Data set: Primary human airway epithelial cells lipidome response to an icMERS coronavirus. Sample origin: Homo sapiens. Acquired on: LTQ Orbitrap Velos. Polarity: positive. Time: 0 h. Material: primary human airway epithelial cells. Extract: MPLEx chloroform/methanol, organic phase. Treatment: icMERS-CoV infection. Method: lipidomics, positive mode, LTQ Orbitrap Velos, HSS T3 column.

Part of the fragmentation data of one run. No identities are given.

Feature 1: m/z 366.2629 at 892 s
# mass, INTENSITY
195.1689, 32
204.1245, 8
209.2344, 11
210.2593, 11
224.2569, 8
226.2768, 22
303.2513, 19
305.0004, 9
308.3079, 18
319.3314, 62
320.3875, 8
321.2910, 16
330.2807, 31
331.1871, 15
334.3733, 9
335.2650, 23
348.2910, 100
349.3072, 64

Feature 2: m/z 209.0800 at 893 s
# mass, INTENSITY
121.1336, 2
137.1774, 2
149.0437, 69
151.1927, 3
152.1484, 4
167.0308, 41
191.0832, 100

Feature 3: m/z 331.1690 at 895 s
# mass, INTENSITY
148.0541, 7
179.1792, 5
191.2286, 9
203.1754, 6
205.0862, 6
213.1753, 7
247.2821, 14
253.0295, 14
255.0592, 11
257.2210, 7
269.0958, 11
271.2493, 36
275.2169, 9
287.3224, 9
295.1241, 80
303.2781, 22
313.2155, 100
314.2505, 13

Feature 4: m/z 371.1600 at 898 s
# mass, INTENSITY
116.9679, 2
149.0592, 2
195.0358, 13
205.1209, 1
268.2630, 24
268.9501, 1
310.9959, 1
329.0065, 1
353.0443, 1
371.1619, 100

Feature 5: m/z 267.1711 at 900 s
# mass, INTENSITY
99.0128, 6
155.0402, 18
209.2503, 4
211.1024, 100
211.8219, 4
249.2341, 13

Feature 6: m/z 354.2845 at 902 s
# mass, INTENSITY
103.0671, 100
175.1247, 65
294.0917, 3
336.3110, 16
337.2977, 38

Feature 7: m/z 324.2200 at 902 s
# mass, INTENSITY
91.0542, 48
95.0852, 54
97.1012, 41
105.0334, 90
109.1012, 100
123.1171, 60
124.1195, 37
135.1163, 40
145.9916, 34
173.0621, 33
203.1044, 72
218.0660, 42
220.1253, 34
223.1069, 63
268.1172, 57
282.1192, 54
296.1145, 99
306.1340, 46

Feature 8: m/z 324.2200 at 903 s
# mass, INTENSITY
135.1189, 9
167.0781, 5
168.1021, 8
196.2284, 6
222.0744, 8
237.2010, 6
247.2118, 10
248.1444, 6
265.1938, 7
266.2597, 6
268.2776, 8
279.2543, 57
280.2221, 8
281.1839, 7
289.2928, 7
296.2647, 14
306.2855, 100
307.1484, 44

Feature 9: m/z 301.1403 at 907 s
# mass, INTENSITY
149.0170, 27
184.1209, 10
187.1024, 43
199.1227, 36
203.2377, 16
217.2604, 24
229.0237, 16
241.0878, 27
243.1589, 14
244.2752, 11
245.1225, 19
255.2145, 28
264.3042, 16
273.3095, 21
282.3246, 31
283.2775, 100
284.1525, 32
291.8394, 15

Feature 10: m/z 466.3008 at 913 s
# mass, INTENSITY
365.3991, 3
379.2440, 4
403.3774, 4
404.4816, 3
406.2608, 10
407.2604, 6
408.3395, 100
419.4533, 3
420.7686, 5
421.7228, 3
424.2433, 5
425.1604, 25
430.3940, 7
431.4373, 5
435.2449, 9
447.6782, 7
448.4299, 24
449.3104, 16

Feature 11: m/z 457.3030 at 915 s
# mass, INTENSITY
106.9113, 15
131.1157, 10
132.8683, 12
135.0378, 12
199.0714, 17
299.1620, 12
311.0134, 14
339.7062, 14
371.1479, 14
372.1641, 100
382.2533, 11
384.3307, 11
401.7744, 11

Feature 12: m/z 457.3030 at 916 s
# mass, INTENSITY
195.1503, 6
257.2595, 4
286.3360, 6
297.1979, 6
327.3108, 6
355.2802, 4
372.2586, 14
381.3591, 5
383.3536, 7
397.1192, 12
398.0798, 10
399.3150, 100
411.4039, 5
416.2289, 3
421.3161, 6
439.2899, 37
440.3394, 12
448.6761, 6
